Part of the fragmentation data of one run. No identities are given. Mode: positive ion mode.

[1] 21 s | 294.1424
m/z | 86.067 | 87.002 | 88.010 | 97.000 | 98.068 | 112.013 | 127.014 | 128.082 | 132.078 | 143.035 | 161.047 | 176.087 | 194.099 | 212.111 | 230.123 | 231.126 | 258.119 | 276.131
Relative | 12 | 7 | 8 | 6 | 6 | 8 | 6 | 11 | 9 | 10 | 20 | 18 | 6 | 31 | 100 | 10 | 39 | 26

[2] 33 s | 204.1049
m/z | 86.067 | 88.010 | 98.068 | 102.027 | 116.044 | 132.079 | 148.016 | 158.096 | 159.099 | 161.014 | 174.070 | 175.030
Relative | 21 | 7 | 32 | 13 | 9 | 4 | 14 | 100 | 7 | 7 | 6 | 9

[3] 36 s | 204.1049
m/z | 86.066 | 88.010 | 98.068 | 102.027 | 114.029 | 116.044 | 132.078 | 146.038 | 148.016 | 158.096 | 159.045 | 159.099 | 161.013 | 174.071 | 175.029 | 175.070 | 176.086
Relative | 25 | 9 | 35 | 15 | 4 | 11 | 7 | 4 | 22 | 100 | 11 | 6 | 11 | 9 | 16 | 6 | 5

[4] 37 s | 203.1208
m/z | 86.067 | 88.010 | 98.068 | 102.027 | 118.039 | 132.078 | 146.036 | 148.017 | 158.095 | 159.046 | 161.013 | 174.071 | 175.030 | 175.069 | 176.050 | 179.025 | 186.071 | 193.041
Relative | 71 | 9 | 24 | 10 | 9 | 27 | 11 | 65 | 100 | 38 | 26 | 42 | 50 | 16 | 10 | 13 | 16 | 10

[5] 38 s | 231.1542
m/z | 70.034 | 72.049 | 74.029 | 84.999 | 86.002 | 86.067 | 116.045 | 132.077 | 142.983 | 144.079 | 146.037 | 173.062 | 174.072 | 175.077 | 176.085 | 185.051 | 211.054 | 212.047
Relative | 44 | 37 | 11 | 100 | 6 | 62 | 36 | 7 | 4 | 6 | 10 | 9 | 5 | 18 | 5 | 9 | 4 | 14

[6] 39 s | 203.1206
m/z | 86.067 | 118.039 | 130.041 | 132.077 | 143.051 | 146.037 | 148.016 | 158.096 | 159.046 | 160.051 | 161.013 | 171.046 | 174.071 | 175.030 | 175.068 | 179.024 | 184.056 | 186.072
Relative | 100 | 16 | 12 | 39 | 10 | 16 | 62 | 27 | 70 | 12 | 39 | 15 | 74 | 50 | 17 | 11 | 10 | 26

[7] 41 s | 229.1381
m/z | 69.037 | 70.033 | 72.049 | 84.998 | 86.067 | 116.044 | 140.987 | 146.038 | 147.045 | 174.071 | 175.078 | 182.017 | 184.014 | 185.049 | 210.051 | 211.053 | 212.046 | 229.137
Relative | 9 | 99 | 37 | 84 | 96 | 97 | 27 | 48 | 36 | 26 | 31 | 17 | 8 | 8 | 100 | 16 | 32 | 9

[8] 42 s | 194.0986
m/z | 91.025 | 103.027 | 105.042 | 107.022 | 118.038 | 120.055 | 130.040 | 131.025 | 133.029 | 146.037 | 147.042 | 148.053 | 174.071 | 175.076 | 176.086 | 177.090
Relative | 5 | 7 | 4 | 37 | 6 | 10 | 7 | 13 | 20 | 86 | 11 | 50 | 22 | 5 | 100 | 10

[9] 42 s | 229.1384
m/z | 69.038 | 70.033 | 72.049 | 84.999 | 86.067 | 116.045 | 140.986 | 144.078 | 146.037 | 147.044 | 174.071 | 175.079 | 182.017 | 185.053 | 210.050 | 211.054 | 212.048 | 229.138
Relative | 7 | 84 | 35 | 58 | 86 | 100 | 26 | 7 | 44 | 33 | 15 | 29 | 24 | 12 | 84 | 16 | 24 | 9

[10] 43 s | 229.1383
m/z | 69.038 | 70.033 | 72.049 | 84.998 | 86.067 | 116.045 | 140.987 | 142.983 | 146.037 | 147.044 | 174.071 | 175.078 | 180.001 | 182.016 | 185.052 | 210.051 | 211.054 | 212.048
Relative | 9 | 95 | 33 | 48 | 100 | 90 | 28 | 7 | 46 | 36 | 23 | 28 | 8 | 16 | 12 | 95 | 11 | 27

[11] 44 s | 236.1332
m/z | 103.026 | 105.042 | 115.028 | 117.030 | 119.047 | 120.055 | 130.041 | 132.056 | 133.060 | 135.056 | 192.083 | 236.133
Relative | 9 | 29 | 5 | 13 | 7 | 18 | 18 | 100 | 4 | 4 | 22 | 66

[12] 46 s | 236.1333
m/z | 91.026 | 103.026 | 105.042 | 115.027 | 117.031 | 119.047 | 120.055 | 130.040 | 132.056 | 135.055 | 192.083 | 236.133
Relative | 6 | 6 | 29 | 5 | 14 | 6 | 16 | 17 | 100 | 5 | 25 | 70

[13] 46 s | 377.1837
m/z | 114.066 | 116.044 | 150.069 | 176.087 | 180.082 | 184.077 | 198.094 | 199.100 | 215.122 | 216.106 | 217.109 | 242.086 | 293.138 | 294.140 | 323.149 | 341.161 | 342.163 | 359.173
Relative | 4 | 12 | 18 | 5 | 7 | 4 | 19 | 6 | 7 | 100 | 9 | 6 | 38 | 5 | 4 | 29 | 5 | 8

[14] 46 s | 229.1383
m/z | 69.038 | 70.033 | 72.049 | 84.999 | 86.067 | 116.044 | 140.987 | 142.983 | 146.038 | 147.044 | 174.071 | 175.079 | 182.017 | 184.014 | 185.051 | 210.050 | 211.054 | 212.048
Relative | 6 | 96 | 33 | 24 | 92 | 96 | 28 | 9 | 62 | 38 | 22 | 30 | 18 | 6 | 7 | 100 | 16 | 24

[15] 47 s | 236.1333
m/z | 103.026 | 105.042 | 115.028 | 117.031 | 119.047 | 120.055 | 130.041 | 132.056 | 133.060 | 135.056 | 192.083 | 236.133
Relative | 7 | 26 | 6 | 14 | 6 | 20 | 18 | 100 | 4 | 7 | 24 | 71

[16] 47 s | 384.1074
m/z | 136.037 | 162.056 | 176.087 | 188.037 | 192.032 | 206.050 | 234.046 | 252.058 | 253.060
Relative | 13 | 21 | 5 | 14 | 15 | 10 | 16 | 100 | 11

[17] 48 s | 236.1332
m/z | 91.025 | 103.026 | 105.042 | 115.028 | 117.032 | 119.046 | 120.055 | 130.040 | 132.056 | 133.060 | 135.056 | 192.082 | 236.133
Relative | 4 | 8 | 30 | 6 | 17 | 8 | 20 | 18 | 100 | 5 | 6 | 23 | 67

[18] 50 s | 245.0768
m/z | 84.999 | 144.058 | 171.071 | 199.068 | 200.072 | 245.076
Relative | 5 | 5 | 8 | 100 | 11 | 11

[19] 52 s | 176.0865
m/z | 82.034 | 91.025 | 103.027 | 105.042 | 107.022 | 119.024 | 120.055 | 121.039 | 130.040 | 131.024 | 131.048 | 133.029 | 135.044 | 146.037 | 147.043 | 148.053 | 149.056 | 176.087
Relative | 5 | 4 | 10 | 7 | 53 | 6 | 19 | 4 | 15 | 17 | 5 | 28 | 4 | 28 | 8 | 61 | 7 | 100

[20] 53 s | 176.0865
m/z | 103.027 | 105.041 | 107.022 | 119.023 | 120.055 | 121.039 | 130.040 | 131.024 | 131.046 | 133.029 | 135.045 | 144.036 | 146.037 | 147.048 | 148.053 | 149.056 | 159.059 | 176.086
Relative | 12 | 6 | 59 | 8 | 15 | 6 | 15 | 20 | 4 | 25 | 4 | 5 | 25 | 5 | 58 | 6 | 4 | 100

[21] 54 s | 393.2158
m/z | 86.067 | 150.069 | 164.086 | 180.082 | 182.097 | 194.098 | 198.094 | 210.095 | 212.111 | 216.106 | 230.123 | 231.126 | 307.154 | 309.169 | 310.173 | 339.181 | 355.177 | 357.193
Relative | 9 | 33 | 28 | 10 | 14 | 9 | 20 | 9 | 27 | 50 | 100 | 13 | 22 | 72 | 12 | 16 | 17 | 22

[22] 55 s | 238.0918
m/z | 103.027 | 105.042 | 115.028 | 117.031 | 119.047 | 120.055 | 130.040 | 132.056 | 133.060 | 135.056 | 192.083 | 236.133
Relative | 7 | 25 | 4 | 12 | 7 | 25 | 16 | 100 | 7 | 6 | 28 | 21

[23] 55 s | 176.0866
m/z | 82.036 | 91.026 | 103.026 | 105.043 | 107.022 | 119.023 | 120.054 | 121.038 | 130.041 | 131.025 | 132.028 | 133.028 | 135.045 | 144.035 | 146.037 | 147.044 | 148.052 | 176.087
Relative | 5 | 4 | 11 | 6 | 62 | 6 | 14 | 4 | 10 | 18 | 4 | 25 | 5 | 4 | 24 | 6 | 55 | 100

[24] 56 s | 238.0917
m/z | 103.026 | 105.042 | 115.028 | 117.031 | 119.046 | 120.055 | 130.040 | 132.056 | 133.059 | 135.056 | 192.083 | 236.133
Relative | 7 | 24 | 4 | 12 | 8 | 26 | 15 | 100 | 7 | 5 | 31 | 17

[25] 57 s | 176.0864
m/z | 91.025 | 103.027 | 105.042 | 107.022 | 108.025 | 120.055 | 130.041 | 131.025 | 131.049 | 133.029 | 135.043 | 144.033 | 146.036 | 147.044 | 148.053 | 149.055 | 159.055 | 176.086
Relative | 9 | 11 | 7 | 52 | 4 | 14 | 10 | 20 | 5 | 21 | 7 | 5 | 23 | 8 | 54 | 6 | 4 | 100

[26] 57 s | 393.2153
m/z | 150.069 | 164.085 | 180.082 | 182.098 | 194.099 | 198.094 | 210.095 | 212.110 | 216.106 | 230.122 | 231.126 | 263.161 | 307.153 | 309.169 | 310.172 | 339.181 | 355.177 | 357.192
Relative | 38 | 26 | 12 | 13 | 8 | 21 | 11 | 24 | 57 | 100 | 12 | 8 | 26 | 75 | 13 | 16 | 19 | 21

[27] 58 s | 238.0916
m/z | 103.026 | 105.042 | 115.028 | 117.031 | 119.047 | 120.055 | 130.040 | 132.056 | 133.060 | 135.056 | 192.083 | 236.133
Relative | 7 | 23 | 5 | 11 | 7 | 28 | 14 | 100 | 7 | 5 | 30 | 14

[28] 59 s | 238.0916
m/z | 103.027 | 105.042 | 115.028 | 117.031 | 119.047 | 120.055 | 130.040 | 132.056 | 133.060 | 135.056 | 192.083 | 236.134
Relative | 6 | 23 | 4 | 11 | 6 | 16 | 14 | 100 | 8 | 5 | 32 | 13

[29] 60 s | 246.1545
m/z | 84.999 | 144.057 | 171.071 | 199.068 | 200.072
Relative | 16 | 9 | 9 | 100 | 17

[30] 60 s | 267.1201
m/z | 74.029 | 103.027 | 105.043 | 107.023 | 110.044 | 120.055 | 121.058 | 136.037 | 144.058 | 158.072 | 166.065 | 174.070 | 175.078 | 176.086 | 221.111 | 234.097 | 235.099 | 267.121
Relative | 13 | 6 | 8 | 6 | 6 | 100 | 5 | 41 | 8 | 6 | 19 | 8 | 36 | 9 | 9 | 23 | 6 | 15

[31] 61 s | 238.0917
m/z | 103.027 | 105.042 | 115.028 | 117.031 | 119.047 | 120.055 | 130.040 | 132.056 | 133.060 | 135.056 | 192.082 | 236.133
Relative | 6 | 25 | 5 | 13 | 7 | 8 | 16 | 100 | 8 | 5 | 26 | 11

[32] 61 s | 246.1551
m/z | 84.999 | 144.058 | 171.071 | 199.068 | 200.072
Relative | 15 | 11 | 10 | 100 | 16

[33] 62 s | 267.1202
m/z | 74.029 | 103.027 | 105.043 | 110.044 | 120.055 | 131.025 | 136.038 | 137.084 | 144.056 | 163.102 | 166.065 | 174.072 | 175.078 | 176.087 | 221.112 | 234.097 | 235.095 | 267.122
Relative | 11 | 8 | 15 | 10 | 100 | 9 | 91 | 13 | 11 | 13 | 20 | 11 | 51 | 14 | 18 | 19 | 10 | 34

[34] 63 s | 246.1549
m/z | 84.998 | 131.025 | 144.058 | 158.038 | 171.071 | 199.068 | 200.071
Relative | 14 | 4 | 13 | 5 | 9 | 100 | 17

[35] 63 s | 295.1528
m/z | 86.067 | 120.055 | 136.038 | 144.057 | 164.071 | 166.065
Relative | 13 | 16 | 100 | 16 | 18 | 5

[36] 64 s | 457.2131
m/z | 86.067 | 128.082 | 144.058 | 164.086 | 182.062 | 194.099 | 196.114 | 212.111 | 230.123 | 231.127 | 260.078 | 295.153 | 308.102 | 373.168 | 374.171 | 403.179 | 421.190 | 422.193
Relative | 13 | 8 | 19 | 50 | 10 | 17 | 19 | 32 | 100 | 15 | 16 | 9 | 13 | 93 | 26 | 21 | 35 | 9

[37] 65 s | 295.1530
m/z | 86.066 | 120.055 | 136.038 | 144.057 | 164.071
Relative | 8 | 10 | 100 | 15 | 19

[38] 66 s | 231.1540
m/z | 70.033 | 72.049 | 86.067 | 116.044 | 132.076
Relative | 19 | 100 | 48 | 65 | 12

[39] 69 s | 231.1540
m/z | 70.033 | 72.049 | 86.067 | 116.044 | 117.048 | 132.078 | 183.037 | 201.047
Relative | 22 | 100 | 51 | 53 | 5 | 6 | 4 | 5

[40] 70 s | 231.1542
m/z | 70.033 | 72.049 | 73.052 | 86.067 | 116.044 | 117.047 | 132.077 | 183.034 | 201.046
Relative | 21 | 100 | 7 | 44 | 39 | 4 | 8 | 5 | 5

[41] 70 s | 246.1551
m/z | 84.998 | 144.057 | 158.038 | 171.071 | 199.068 | 200.071
Relative | 12 | 17 | 4 | 8 | 100 | 15

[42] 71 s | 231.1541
m/z | 70.033 | 72.049 | 86.067 | 116.044 | 117.048 | 132.077 | 183.036 | 201.048
Relative | 29 | 100 | 43 | 63 | 6 | 9 | 5 | 6

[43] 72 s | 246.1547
m/z | 84.999 | 144.057 | 171.071 | 199.068 | 200.072
Relative | 11 | 15 | 8 | 100 | 16

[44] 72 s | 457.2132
m/z | 86.067 | 144.057 | 164.085 | 182.059 | 194.098 | 196.114 | 212.110 | 230.123 | 231.126 | 260.078 | 295.154 | 308.102 | 327.160 | 373.167 | 374.171 | 403.178 | 421.190 | 422.192
Relative | 13 | 50 | 45 | 7 | 16 | 12 | 25 | 78 | 12 | 19 | 9 | 9 | 8 | 100 | 29 | 22 | 24 | 7

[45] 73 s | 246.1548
m/z | 84.999 | 144.057 | 158.038 | 171.071 | 199.068 | 200.072
Relative | 11 | 13 | 5 | 9 | 100 | 16

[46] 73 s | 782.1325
m/z | 144.057 | 145.061 | 161.086 | 355.177 | 391.199 | 622.028
Relative | 100 | 13 | 20 | 5 | 4 | 17

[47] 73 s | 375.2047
m/z | 84.051 | 86.066 | 129.077 | 144.057 | 145.060 | 150.068 | 164.085 | 180.082 | 182.098 | 198.093 | 209.074 | 212.111 | 216.106 | 230.122 | 295.154 | 307.153 | 309.170 | 359.077
Relative | 12 | 23 | 22 | 100 | 15 | 30 | 16 | 12 | 16 | 25 | 15 | 21 | 50 | 55 | 10 | 9 | 21 | 12

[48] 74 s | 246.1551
m/z | 84.998 | 144.058 | 158.038 | 171.071 | 199.068 | 200.072
Relative | 10 | 11 | 4 | 8 | 100 | 17

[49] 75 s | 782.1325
m/z | 144.057 | 145.061 | 161.086 | 355.177 | 391.200 | 622.028
Relative | 100 | 14 | 18 | 5 | 6 | 19

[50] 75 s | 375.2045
m/z | 84.050 | 86.067 | 129.078 | 144.057 | 145.060 | 150.069 | 154.062 | 164.085 | 180.081 | 182.098 | 198.094 | 209.074 | 212.109 | 216.105 | 230.122 | 295.152 | 307.155 | 309.170
Relative | 12 | 21 | 14 | 100 | 9 | 35 | 9 | 17 | 13 | 11 | 20 | 15 | 18 | 44 | 51 | 14 | 10 | 37

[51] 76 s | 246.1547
m/z | 84.998 | 144.057 | 158.038 | 171.071 | 199.068 | 200.072
Relative | 10 | 8 | 4 | 9 | 100 | 16

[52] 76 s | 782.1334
m/z | 144.057 | 145.061 | 161.086 | 309.170 | 355.177 | 391.200 | 622.029
Relative | 100 | 13 | 18 | 4 | 5 | 6 | 19

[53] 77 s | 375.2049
m/z | 84.051 | 86.067 | 116.046 | 129.077 | 144.057 | 150.069 | 154.065 | 164.086 | 180.083 | 182.097 | 198.096 | 209.074 | 212.110 | 216.105 | 230.123 | 295.150 | 309.170 | 357.191
Relative | 21 | 27 | 13 | 39 | 100 | 50 | 15 | 28 | 26 | 17 | 37 | 19 | 28 | 64 | 87 | 20 | 44 | 13

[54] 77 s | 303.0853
m/z | 144.057 | 145.062 | 148.016 | 156.058 | 162.033 | 174.036 | 176.085 | 196.056 | 197.053 | 198.057 | 211.069 | 231.000 | 239.066 | 240.069 | 257.077 | 267.061 | 285.074 | 303.086
Relative | 86 | 4 | 5 | 5 | 8 | 5 | 4 | 4 | 25 | 4 | 22 | 5 | 100 | 15 | 20 | 11 | 19 | 35

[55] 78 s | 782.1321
m/z | 144.057 | 145.061 | 161.085 | 355.178 | 391.199 | 622.028
Relative | 100 | 10 | 17 | 5 | 6 | 15

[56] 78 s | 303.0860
m/z | 144.057 | 162.033 | 186.071 | 196.058 | 197.052 | 211.068 | 239.066 | 240.069 | 241.075 | 257.078 | 267.062 | 285.073 | 303.085
Relative | 65 | 6 | 4 | 4 | 22 | 23 | 100 | 16 | 4 | 18 | 13 | 14 | 37

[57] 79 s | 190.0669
m/z | 84.052 | 103.025 | 105.043 | 107.025 | 115.028 | 118.040 | 121.002 | 122.006 | 134.036 | 143.049 | 146.035 | 147.063 | 148.015 | 162.034 | 162.070 | 176.089 | 190.069
Relative | 5 | 8 | 14 | 6 | 6 | 7 | 100 | 7 | 4 | 5 | 10 | 4 | 12 | 7 | 22 | 10 | 9

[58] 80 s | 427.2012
m/z | 144.056 | 150.068 | 164.086 | 166.065 | 180.081 | 182.099 | 198.094 | 212.111 | 214.091 | 216.106 | 230.122 | 244.081 | 341.142 | 343.155 | 344.159 | 373.165 | 389.163 | 391.179
Relative | 22 | 80 | 22 | 16 | 19 | 19 | 35 | 16 | 23 | 90 | 41 | 26 | 39 | 100 | 26 | 23 | 59 | 32

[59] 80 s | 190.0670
m/z | 96.020 | 105.040 | 107.022 | 115.027 | 118.041 | 121.003 | 133.030 | 146.036 | 148.016 | 148.052 | 162.034 | 162.071 | 176.086 | 190.067
Relative | 4 | 11 | 6 | 4 | 6 | 100 | 7 | 11 | 9 | 4 | 8 | 9 | 9 | 7

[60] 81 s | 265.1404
m/z | 70.033 | 72.049 | 73.053 | 84.051 | 84.997 | 103.027 | 105.043 | 110.044 | 120.055 | 121.057 | 131.026 | 136.038 | 144.056 | 166.064 | 175.075 | 176.085 | 176.948 | 246.011
Relative | 53 | 45 | 6 | 6 | 9 | 12 | 6 | 12 | 100 | 7 | 6 | 22 | 13 | 18 | 11 | 6 | 6 | 13

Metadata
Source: Cortinarius anomalovelatus
Mass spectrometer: impact HD
Material: mushroom fruiting body tissue
Setting: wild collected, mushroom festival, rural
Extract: methanol
Title: Mount Pisgah Mushrooms 2019 Samples
